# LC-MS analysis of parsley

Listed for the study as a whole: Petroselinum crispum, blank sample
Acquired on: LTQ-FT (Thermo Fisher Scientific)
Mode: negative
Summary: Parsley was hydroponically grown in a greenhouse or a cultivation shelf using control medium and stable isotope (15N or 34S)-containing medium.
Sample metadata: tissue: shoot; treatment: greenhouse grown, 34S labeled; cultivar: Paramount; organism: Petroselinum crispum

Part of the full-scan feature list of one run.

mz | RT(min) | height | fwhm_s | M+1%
405.177 | 33.18 | 9.7e4 | 19 | 14
525.220 | 33.18 | 8.8e4 | 19 | 20
449.167 | 33.18 | 7.4e4 | 24 | 17
451.183 | 33.18 | 4.3e4 | 19 | 19
729.282 | 33.18 | 3.7e4 | 14 | 32
479.214 | 33.18 | 3.1e4 | 17 | 20
564.137 | 33.18 | 2.6e4 | 14 | 21
609.147 | 33.22 | 3.9e4 | 19 | 25
839.319 | 33.22 | 3.1e4 | 17 | 43
809.273 | 33.26 | 3.7e4 | 17 | 39
343.104 | 33.26 | 3.2e4 | 19 | 17
405.104 | 33.31 | 7.3e4 | 19 | 11
539.162 | 33.31 | 2.2e4 | 21 | 19
521.188 | 33.31 | 1.8e4 | 21 | 28
707.277 | 33.35 | 8.6e4 | 17 | 32
783.256 | 33.43 | 2.0e4 | 17 | 29
327.092 | 33.47 | 2.6e4 | 22 | 13
394.172 | 33.47 | 1.7e4 | 15 | 17
597.204 | 33.51 | 3.0e4 | 32 | 23
469.193 | 33.59 | 5.1e4 | 22 | 17
411.127 | 33.63 | 4.4e4 | 15 | 16
925.283 | 33.63 | 3.6e4 | 15 | 36
783.293 | 33.63 | 1.8e4 | 27 | 34
405.141 | 33.63 | 1.7e4 | 20 | 17
835.285 | 33.67 | 3.3e4 | 15 | 28
771.329 | 33.67 | 2.4e4 | 27 | 37
549.183 | 33.72 | 2.8e4 | 17 | 22
903.371 | 33.76 | 6.0e4 | 12 | 34
843.314 | 33.76 | 2.9e4 | 14 | 42
903.335 | 33.76 | 2.4e4 | 17 | 36
873.324 | 33.76 | 2.3e4 | 15 | 38
479.214 | 33.80 | 6.2e4 | 14 | 17
791.319 | 33.80 | 4.4e4 | 14 | 30
465.162 | 33.80 | 4.2e4 | 19 | 26
419.156 | 33.80 | 3.5e4 | 19 | 14
367.161 | 33.83 | 7.4e4 | 14 | 12
413.167 | 33.83 | 4.5e4 | 14 | 15
873.874 | 33.83 | 3.9e4 | 12 | 69
539.198 | 33.83 | 3.0e4 | 19 | 23
500.141 | 33.83 | 1.8e4 | 22 | 25
501.173 | 33.87 | 2.7e4 | 12 | 21
599.199 | 33.87 | 1.8e4 | 32 | 26
377.146 | 33.95 | 8.4e4 | 14 | 13
784.150 | 33.95 | 4.0e4 | 31 | 24
487.146 | 34.03 | 4.6e4 | 19 | 23
727.303 | 34.03 | 1.9e4 | 15 | 31
595.261 | 34.11 | 6.6e4 | 15 | 24
549.256 | 34.11 | 2.1e4 | 12 | 25
447.188 | 34.11 | 2.0e4 | 17 | 21
647.220 | 34.11 | 1.7e4 | 20 | 30
535.204 | 34.15 | 2.1e4 | 17 | 22
495.209 | 34.15 | 2.0e4 | 17 | 21
881.329 | 34.20 | 2.6e4 | 22 | 45
739.267 | 34.20 | 2.6e4 | 15 | 37
494.152 | 34.24 | 2.7e4 | 17 | 20
529.134 | 34.24 | 1.9e4 | 17 | 24
909.324 | 34.28 | 9.3e4 | 12 | 47
855.314 | 34.28 | 5.0e4 | 15 | 41
621.240 | 34.28 | 3.2e4 | 17 | 27
467.133 | 34.28 | 2.6e4 | 19 | 21
619.188 | 34.28 | 2.2e4 | 24 | 34
673.293 | 34.28 | 1.7e4 | 15 | 33
369.177 | 34.32 | 5.0e4 | 19 | 14
299.114 | 34.32 | 3.0e4 | 22 | 15
323.172 | 34.32 | 2.6e4 | 17 | -
447.115 | 34.32 | 1.9e4 | 34 | -
747.235 | 34.36 | 3.3e4 | 14 | 37
345.119 | 34.40 | 7.5e4 | 19 | 14
579.157 | 34.40 | 3.6e4 | 27 | 28
591.193 | 34.40 | 2.8e4 | 19 | 22
541.250 | 34.43 | 3.7e4 | 14 | 24
521.188 | 34.51 | 4.6e4 | 22 | 21
481.136 | 34.51 | 2.1e4 | 24 | 25
429.180 | 34.56 | 7.8e4 | 14 | 12
411.170 | 34.56 | 3.9e4 | 14 | 16
481.193 | 34.56 | 2.8e4 | 17 | 24
475.186 | 34.56 | 2.5e4 | 12 | 18
577.178 | 34.60 | 7.5e4 | 17 | 24
771.198 | 34.60 | 6.7e4 | 12 | 31
817.204 | 34.60 | 4.8e4 | 12 | 33
593.152 | 34.60 | 2.9e4 | 14 | 27
323.135 | 34.60 | 1.9e4 | 10 | 14
407.156 | 34.60 | 1.8e4 | 17 | -
395.193 | 34.64 | 2.3e4 | 14 | 15
879.353 | 34.64 | 1.7e4 | 12 | 38
315.072 | 34.68 | 9.6e4 | 28 | 12
425.167 | 34.68 | 8.4e4 | 14 | 13
323.135 | 34.68 | 2.5e4 | 9 | 11
541.214 | 34.68 | 1.9e4 | 17 | 22
799.362 | 34.68 | 1.7e4 | 12 | 35
829.335 | 34.72 | 8.8e4 | 14 | 33
773.309 | 34.72 | 1.9e4 | 14 | 36
765.246 | 34.75 | 6.9e4 | 14 | 27
451.183 | 34.75 | 2.7e4 | 20 | 20
487.146 | 34.75 | 2.5e4 | 30 | 19
385.098 | 34.75 | 2.5e4 | 20 | 15
659.203 | 34.79 | 5.9e4 | 14 | 23
837.268 | 34.79 | 4.6e4 | 16 | 29
657.208 | 34.79 | 3.4e4 | 14 | 20
507.209 | 34.79 | 3.4e4 | 18 | 21
881.294 | 34.79 | 2.4e4 | 16 | 44
363.166 | 34.79 | 2.2e4 | 20 | 17
383.102 | 34.79 | 1.8e4 | 20 | 20
835.272 | 34.79 | 1.6e4 | 16 | 37
977.409 | 34.83 | 3.7e4 | 11 | 47
525.183 | 34.87 | 2.3e4 | 16 | 21
491.120 | 34.90 | 2.5e4 | 13 | 23
667.172 | 34.90 | 1.9e4 | 16 | 22
999.263 | 34.90 | 1.9e4 | 16 | 40
1223.333 | 34.94 | 2.9e4 | 13 | 53
343.104 | 34.94 | 1.8e4 | 25 | -
479.214 | 34.94 | 1.8e4 | 16 | 27
443.193 | 34.97 | 6.8e4 | 16 | 19
526.238 | 34.97 | 1.8e4 | 16 | -
927.373 | 34.97 | 1.7e4 | 23 | 65
655.172 | 35.01 | 4.1e4 | 14 | 26
925.357 | 35.01 | 3.3e4 | 20 | 38
653.176 | 35.01 | 2.6e4 | 14 | 22
833.236 | 35.05 | 9.6e4 | 14 | 33
859.346 | 35.05 | 7.0e4 | 12 | 38
889.335 | 35.05 | 5.9e4 | 14 | 44
414.105 | 35.05 | 2.7e4 | 23 | 21
865.300 | 35.05 | 2.1e4 | 12 | 45
526.224 | 35.05 | 1.9e4 | 33 | -
815.310 | 35.09 | 5.8e4 | 22 | 26
445.126 | 35.09 | 2.7e4 | 20 | 18
803.263 | 35.09 | 2.5e4 | 16 | 34
913.261 | 35.09 | 2.4e4 | 18 | 44
813.281 | 35.09 | 2.3e4 | 14 | 37
941.352 | 35.09 | 1.8e4 | 22 | 44
860.248 | 35.09 | 1.8e4 | 12 | -
1069.307 | 35.13 | 7.0e4 | 16 | 40
623.163 | 35.13 | 5.5e4 | 18 | 31
929.234 | 35.13 | 3.4e4 | 16 | 40
581.603 | 35.13 | 2.5e4 | 16 | -
526.216 | 35.13 | 2.3e4 | 33 | -
445.121 | 35.13 | 2.2e4 | 18 | 23
650.024 | 35.13 | 2.1e4 | 26 | -
613.915 | 35.13 | 2.1e4 | 24 | -
791.300 | 35.13 | 2.0e4 | 24 | 58
891.315 | 35.13 | 1.8e4 | 14 | 49
446.132 | 35.13 | 1.8e4 | 15 | -
944.190 | 35.13 | 1.7e4 | 15 | 72
690.650 | 35.13 | 1.7e4 | 11 | -
1087.317 | 35.17 | 4.8e4 | 14 | 48
641.174 | 35.17 | 3.7e4 | 20 | 37
435.188 | 35.17 | 3.5e4 | 22 | -
769.279 | 35.17 | 2.5e4 | 15 | 30
625.199 | 35.17 | 2.4e4 | 20 | 26
965.388 | 35.21 | 9.3e4 | 13 | 49
581.618 | 35.21 | 2.6e4 | 16 | -
526.228 | 35.21 | 2.5e4 | 6 | -
650.042 | 35.21 | 2.4e4 | 24 | -
1327.476 | 35.21 | 2.4e4 | 14 | 62
613.928 | 35.21 | 2.2e4 | 20 | -
565.251 | 35.24 | 5.7e4 | 15 | 18
851.357 | 35.24 | 5.0e4 | 15 | 39
721.257 | 35.24 | 4.9e4 | 17 | 33
847.253 | 35.24 | 2.9e4 | 15 | 43
897.267 | 35.24 | 2.7e4 | 17 | 43
627.215 | 35.24 | 2.2e4 | 22 | 29
479.178 | 35.24 | 1.8e4 | 31 | -
807.295 | 35.24 | 1.7e4 | 22 | -
552.538 | 35.24 | 1.7e4 | 24 | -
736.712 | 35.24 | 1.7e4 | 16 | -
949.320 | 35.28 | 4.9e4 | 17 | 40
907.309 | 35.28 | 4.5e4 | 15 | 37
795.333 | 35.28 | 3.9e4 | 10 | 44
451.219 | 35.28 | 3.3e4 | 15 | 20
1131.401 | 35.28 | 2.7e4 | 12 | 50
391.198 | 35.28 | 2.4e4 | 22 | -
823.289 | 35.28 | 2.3e4 | 22 | 44
625.142 | 35.28 | 2.1e4 | 14 | 33
791.263 | 35.28 | 1.9e4 | 21 | 37
519.136 | 35.31 | 7.0e4 | 24 | 21
475.146 | 35.31 | 6.1e4 | 26 | 20
927.336 | 35.31 | 3.2e4 | 17 | 44
461.167 | 35.31 | 2.7e4 | 14 | 23
783.366 | 35.31 | 2.3e4 | 12 | 39
581.595 | 35.31 | 2.3e4 | 10 | -
526.207 | 35.31 | 2.3e4 | 17 | -
1247.356 | 35.31 | 2.2e4 | 10 | 43
395.193 | 35.31 | 2.1e4 | 17 | -
803.357 | 35.31 | 2.1e4 | 17 | 37
1125.354 | 35.31 | 2.0e4 | 14 | 53
613.904 | 35.31 | 1.8e4 | 12 | -
805.206 | 35.31 | 1.7e4 | 14 | 39
863.283 | 35.34 | 8.8e4 | 14 | 39
741.356 | 35.34 | 5.5e4 | 10 | 29
731.262 | 35.34 | 3.4e4 | 12 | 35
685.257 | 35.34 | 2.7e4 | 12 | 28
849.341 | 35.34 | 2.3e4 | 19 | 49
887.304 | 35.34 | 1.7e4 | 14 | -
817.335 | 35.38 | 9.0e4 | 13 | 38
797.345 | 35.38 | 7.9e4 | 13 | 31
847.215 | 35.38 | 5.1e4 | 13 | 35
801.210 | 35.38 | 4.3e4 | 13 | 39
867.314 | 35.38 | 4.1e4 | 15 | 49
899.340 | 35.38 | 2.8e4 | 15 | 49
849.362 | 35.38 | 2.1e4 | 13 | 40
871.346 | 35.38 | 2.1e4 | 15 | 42
697.256 | 35.38 | 2.0e4 | 13 | 27
677.267 | 35.38 | 1.9e4 | 13 | 32
775.231 | 35.38 | 1.8e4 | 21 | 33
581.582 | 35.38 | 1.8e4 | 18 | -
761.346 | 35.38 | 1.7e4 | 10 | -
829.371 | 35.38 | 1.7e4 | 13 | -
561.183 | 35.38 | 1.7e4 | 15 | 25
503.178 | 35.41 | 9.3e4 | 19 | 22
735.235 | 35.41 | 5.8e4 | 17 | 32
939.372 | 35.41 | 2.1e4 | 13 | 33
526.219 | 35.41 | 1.7e4 | 6 | -
549.147 | 35.41 | 1.7e4 | 22 | 24
703.209 | 35.45 | 7.6e4 | 13 | 35
663.215 | 35.45 | 5.6e4 | 15 | 27
449.203 | 35.45 | 4.6e4 | 15 | 22
345.119 | 35.45 | 3.4e4 | 15 | 16
779.298 | 35.45 | 3.2e4 | 14 | 42
689.267 | 35.45 | 1.9e4 | 15 | 33
391.125 | 35.45 | 1.8e4 | 15 | -
679.210 | 35.45 | 1.8e4 | 30 | -
577.272 | 35.49 | 8.5e4 | 14 | 18
329.088 | 35.49 | 5.3e4 | 18 | 16
525.220 | 35.49 | 2.5e4 | 35 | -
493.229 | 35.49 | 2.3e4 | 14 | 29
505.193 | 35.49 | 2.2e4 | 16 | 22
571.131 | 35.49 | 2.2e4 | 29 | 29
615.157 | 35.49 | 2.1e4 | 16 | 30
295.140 | 35.61 | 2.6e4 | 16 | 15
527.235 | 35.61 | 2.4e4 | 18 | 21
597.147 | 35.61 | 1.7e4 | 14 | 29
725.215 | 35.65 | 5.0e4 | 27 | 29
509.188 | 35.65 | 2.8e4 | 16 | 19
609.204 | 35.65 | 1.9e4 | 31 | 25
647.256 | 35.69 | 8.1e4 | 11 | 29
585.147 | 35.69 | 4.3e4 | 13 | 24
581.246 | 35.69 | 3.6e4 | 16 | 24
533.246 | 35.69 | 2.0e4 | 15 | 20
509.225 | 35.72 | 4.4e4 | 13 | 21
979.294 | 35.72 | 4.3e4 | 10 | 41
645.241 | 35.72 | 3.0e4 | 15 | 37
1133.306 | 35.72 | 2.8e4 | 20 | 53
593.209 | 35.72 | 2.6e4 | 17 | 24
377.146 | 35.72 | 2.5e4 | 17 | 15
745.221 | 35.72 | 2.1e4 | 15 | 32
463.219 | 35.72 | 1.8e4 | 15 | 32
763.303 | 35.75 | 5.8e4 | 10 | 35
847.288 | 35.75 | 3.9e4 | 10 | 32
677.230 | 35.75 | 1.9e4 | 15 | 37
585.183 | 35.79 | 3.1e4 | 15 | 29
324.138 | 35.79 | 3.0e4 | 8 | -
526.226 | 35.79 | 2.3e4 | 13 | -
881.329 | 35.79 | 1.9e4 | 13 | -
473.207 | 35.82 | 5.6e4 | 15 | 14
641.173 | 35.82 | 3.0e4 | 18 | 35
455.196 | 35.82 | 2.8e4 | 13 | 18
581.617 | 35.82 | 2.2e4 | 13 | -
725.288 | 35.82 | 2.0e4 | 13 | 33
715.246 | 35.82 | 1.9e4 | 13 | 34
650.041 | 35.82 | 1.9e4 | 13 | -
526.220 | 35.82 | 1.8e4 | 28 | -
891.318 | 35.86 | 4.9e4 | 13 | 40
909.231 | 35.86 | 3.5e4 | 15 | 53
417.090 | 35.86 | 3.3e4 | 19 | 18
519.212 | 35.86 | 3.3e4 | 15 | -
805.315 | 35.86 | 2.9e4 | 14 | 48
797.348 | 35.86 | 2.9e4 | 11 | 33
965.315 | 35.86 | 2.0e4 | 15 | 49
581.604 | 35.86 | 1.9e4 | 32 | -
650.024 | 35.86 | 1.8e4 | 29 | -
609.147 | 35.90 | 8.2e4 | 15 | -
711.345 | 35.90 | 3.1e4 | 13 | 28
581.625 | 35.90 | 3.0e4 | 23 | -
526.233 | 35.90 | 2.9e4 | 23 | -
613.938 | 35.90 | 2.3e4 | 19 | -
736.724 | 35.90 | 1.7e4 | 12 | -
647.277 | 35.94 | 7.8e4 | 12 | 26
526.205 | 35.94 | 2.5e4 | 9 | -
736.680 | 35.94 | 1.9e4 | 15 | -
341.088 | 35.94 | 1.8e4 | 23 | -
552.514 | 35.94 | 1.7e4 | 25 | -
835.188 | 35.98 | 4.3e4 | 22 | -
759.200 | 35.98 | 3.6e4 | 21 | 36
817.242 | 35.98 | 2.9e4 | 17 | 33
581.594 | 35.98 | 2.6e4 | 23 | -
650.012 | 35.98 | 2.4e4 | 23 | -
981.310 | 35.98 | 2.2e4 | 15 | -
690.636 | 35.98 | 1.8e4 | 18 | -
841.299 | 35.98 | 1.8e4 | 17 | 40
418.101 | 35.98 | 1.7e4 | 24 | -
941.315 | 36.01 | 3.2e4 | 18 | 49
913.320 | 36.01 | 2.7e4 | 17 | 44
613.901 | 36.01 | 2.1e4 | 17 | -
552.507 | 36.01 | 1.8e4 | 8 | -
1253.330 | 36.05 | 7.2e4 | 18 | 52
883.215 | 36.05 | 4.9e4 | 18 | 35
665.231 | 36.05 | 3.1e4 | 16 | 26
581.584 | 36.05 | 3.0e4 | 22 | -
526.197 | 36.05 | 2.9e4 | 24 | -
613.891 | 36.05 | 2.3e4 | 29 | -
480.443 | 36.05 | 2.1e4 | 22 | -
735.272 | 36.05 | 2.0e4 | 14 | 32
690.625 | 36.05 | 2.0e4 | 22 | -
736.668 | 36.05 | 1.8e4 | 15 | -
855.279 | 36.05 | 1.7e4 | 15 | 43
853.299 | 36.10 | 6.6e4 | 15 | 38
417.091 | 36.10 | 3.2e4 | 24 | -
761.216 | 36.10 | 3.1e4 | 13 | 40
481.193 | 36.10 | 2.8e4 | 17 | 23
435.188 | 36.10 | 2.4e4 | 17 | 27
873.171 | 36.10 | 2.3e4 | 24 | 35
1083.343 | 36.10 | 2.1e4 | 13 | 35
887.341 | 36.10 | 1.8e4 | 15 | 48
923.305 | 36.13 | 5.5e4 | 17 | 48
417.097 | 36.13 | 4.4e4 | 11 | -
944.268 | 36.13 | 1.8e4 | 15 | 42
581.607 | 36.13 | 1.8e4 | 20 | -
883.251 | 36.17 | 3.2e4 | 17 | 48
897.325 | 36.17 | 2.0e4 | 17 | 45
957.309 | 36.20 | 8.1e4 | 13 | 37
979.258 | 36.20 | 5.9e4 | 12 | 45
650.000 | 36.20 | 2.4e4 | 24 | -
719.241 | 36.20 | 2.2e4 | 17 | 35
849.268 | 36.20 | 1.9e4 | 22 | 37
1013.278 | 36.23 | 8.1e4 | 14 | 45
517.120 | 36.23 | 5.9e4 | 16 | 20
473.131 | 36.23 | 4.3e4 | 16 | 21
655.152 | 36.23 | 3.5e4 | 12 | 28
509.225 | 36.23 | 1.7e4 | 22 | 20
517.157 | 36.26 | 7.1e4 | 28 | -
511.146 | 36.26 | 2.9e4 | 17 | 27
579.194 | 36.26 | 2.7e4 | 17 | 26
465.141 | 36.26 | 2.5e4 | 14 | 27
771.199 | 36.30 | 2.4e4 | 15 | 31
875.246 | 36.30 | 1.8e4 | 15 | 54
563.235 | 36.34 | 3.0e4 | 15 | 21
661.199 | 36.38 | 2.4e4 | 13 | 28
883.309 | 36.38 | 1.7e4 | 17 | 45
461.167 | 36.41 | 6.7e4 | 15 | 19
657.298 | 36.41 | 2.9e4 | 15 | 27
409.172 | 36.41 | 1.9e4 | 15 | -
363.166 | 36.41 | 1.7e4 | 15 | -
380.165 | 36.45 | 5.4e4 | 6 | -
437.203 | 36.45 | 4.3e4 | 15 | 18
659.241 | 36.45 | 2.4e4 | 15 | 28
711.142 | 36.45 | 2.3e4 | 15 | 33
709.293 | 36.48 | 2.0e4 | 15 | 45
731.334 | 36.48 | 2.0e4 | 15 | 33
455.098 | 36.48 | 1.8e4 | 24 | -
527.235 | 36.48 | 1.8e4 | 30 | -
837.303 | 36.51 | 8.0e4 | 12 | 41
751.267 | 36.51 | 2.8e4 | 12 | 39
497.188 | 36.51 | 2.6e4 | 15 | 28
797.272 | 36.51 | 1.9e4 | 15 | 29
719.299 | 36.51 | 1.8e4 | 12 | 37
885.361 | 36.55 | 5.4e4 | 15 | 38
377.146 | 36.55 | 2.7e4 | 19 | -
587.256 | 36.58 | 7.8e4 | 13 | 21
811.325 | 36.58 | 3.3e4 | 15 | 39
751.361 | 36.58 | 2.9e4 | 13 | 37
799.325 | 36.58 | 2.3e4 | 20 | 32
415.138 | 36.58 | 2.0e4 | 16 | 16
777.340 | 36.62 | 5.3e4 | 14 | 38
771.329 | 36.62 | 3.7e4 | 16 | 36
671.277 | 36.62 | 2.6e4 | 20 | 33
665.231 | 36.62 | 2.1e4 | 20 | 34
625.272 | 36.62 | 1.7e4 | 16 | 35
285.062 | 36.66 | 9.4e4 | 28 | 11
477.198 | 36.66 | 4.0e4 | 20 | 19
525.220 | 36.66 | 3.4e4 | 20 | 32
621.298 | 36.66 | 3.4e4 | 14 | 31
461.109 | 36.70 | 3.7e4 | 16 | 24
479.120 | 36.70 | 3.0e4 | 16 | 27
341.088 | 36.74 | 3.1e4 | 9 | 16
529.251 | 36.74 | 2.7e4 | 15 | 23
393.177 | 36.74 | 2.2e4 | 15 | 16
901.356 | 36.74 | 1.9e4 | 15 | 44
475.146 | 36.78 | 2.4e4 | 15 | 21
561.220 | 36.81 | 4.1e4 | 15 | 23
539.199 | 36.81 | 1.9e4 | 21 | 30
509.225 | 36.84 | 8.0e4 | 12 | 19
487.146 | 36.87 | 7.3e4 | 21 | 21
371.099 | 36.87 | 3.4e4 | 7 | -
365.182 | 36.87 | 2.3e4 | 12 | 15
1131.342 | 36.87 | 1.9e4 | 9 | 38
685.163 | 36.90 | 5.5e4 | 12 | 42
655.152 | 36.90 | 4.2e4 | 12 | 31
1219.302 | 36.90 | 3.4e4 | 10 | 58
1067.291 | 36.90 | 3.0e4 | 10 | 59
1093.363 | 36.90 | 2.2e4 | 12 | 58
943.404 | 36.90 | 2.0e4 | 18 | 38
835.326 | 36.90 | 2.0e4 | 9 | 56
847.289 | 36.94 | 3.9e4 | 14 | 45
935.749 | 36.94 | 3.8e4 | 10 | -
917.331 | 36.94 | 3.1e4 | 10 | 37
1117.363 | 36.94 | 2.1e4 | 12 | 50
989.317 | 36.94 | 1.8e4 | 14 | 52
1395.446 | 36.94 | 1.8e4 | 10 | 62
967.404 | 36.94 | 1.8e4 | 14 | 80
1098.301 | 36.94 | 1.7e4 | 10 | 95
